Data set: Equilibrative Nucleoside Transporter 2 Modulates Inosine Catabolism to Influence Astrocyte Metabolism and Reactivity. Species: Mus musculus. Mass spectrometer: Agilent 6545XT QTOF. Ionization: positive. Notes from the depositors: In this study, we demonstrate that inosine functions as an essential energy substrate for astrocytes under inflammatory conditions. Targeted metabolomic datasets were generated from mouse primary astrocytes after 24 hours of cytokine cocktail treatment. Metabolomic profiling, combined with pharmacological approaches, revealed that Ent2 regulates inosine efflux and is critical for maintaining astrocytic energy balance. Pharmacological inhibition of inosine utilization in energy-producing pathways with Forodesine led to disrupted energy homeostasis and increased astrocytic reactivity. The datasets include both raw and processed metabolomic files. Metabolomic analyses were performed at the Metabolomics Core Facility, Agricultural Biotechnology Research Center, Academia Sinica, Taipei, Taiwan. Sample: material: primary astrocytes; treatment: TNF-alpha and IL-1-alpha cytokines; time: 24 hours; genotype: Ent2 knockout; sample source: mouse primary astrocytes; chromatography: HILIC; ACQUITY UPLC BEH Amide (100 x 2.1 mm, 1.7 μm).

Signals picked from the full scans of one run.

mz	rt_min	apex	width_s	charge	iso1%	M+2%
916.567	1.30	1.3e4	2	1	31	-
533.340	1.30	1.3e4	3	2	45	-
261.130	1.30	1.2e4	2	-	-	-
381.974	1.30	1.1e4	2	1	9	12
83.060	1.30	9.9e3	3	-	-	-
151.096	1.30	9.6e3	2	-	-	-
401.262	1.30	8.7e3	2	2	42	-
229.009	1.30	8.5e3	3	1	9	-
202.180	1.30	8.5e3	2	-	-	-
367.132	1.30	8.4e3	2	-	-	-
371.228	1.30	8.4e3	2	-	-	-
555.353	1.30	8.1e3	2	2	55	-
960.592	1.30	7.9e3	2	1	36	-
286.997	1.30	7.3e3	2	-	-	-
305.157	1.30	7.1e3	2	-	-	-
315.978	1.30	7.0e3	2	-	-	-
177.112	1.30	6.9e3	2	-	-	-
502.292	1.30	6.1e3	2	-	-	-
80.050	1.30	5.7e3	2	-	-	-
577.365	1.30	5.6e3	3	2	49	-
97.076	1.30	5.5e3	3	-	-	-
115.087	1.30	5.1e3	2	-	-	-
459.118	1.30	4.3e3	2	-	-	-
392.749	1.30	4.2e3	2	2	39	-
400.342	1.30	4.1e3	2	-	-	-
99.055	1.30	4.1e3	2	-	-	-
379.248	1.30	3.9e3	2	2	31	-
257.971	1.30	3.8e3	2	-	-	-
414.761	1.30	3.7e3	2	-	-	-
1004.618	1.30	3.6e3	2	-	-	-
312.046	1.30	3.4e3	2	-	-	-
415.258	1.30	3.3e3	2	-	-	-
370.735	1.30	3.2e3	2	-	-	-
599.378	1.30	3.2e3	2	2	51	-
140.071	1.30	3.2e3	2	-	-	-
347.018	1.30	3.1e3	2	-	-	-
143.081	1.30	3.0e3	2	-	-	-
560.326	1.30	2.9e3	2	-	-	-
436.775	1.30	2.9e3	2	2	44	-
85.040	1.30	2.9e3	2	-	-	-
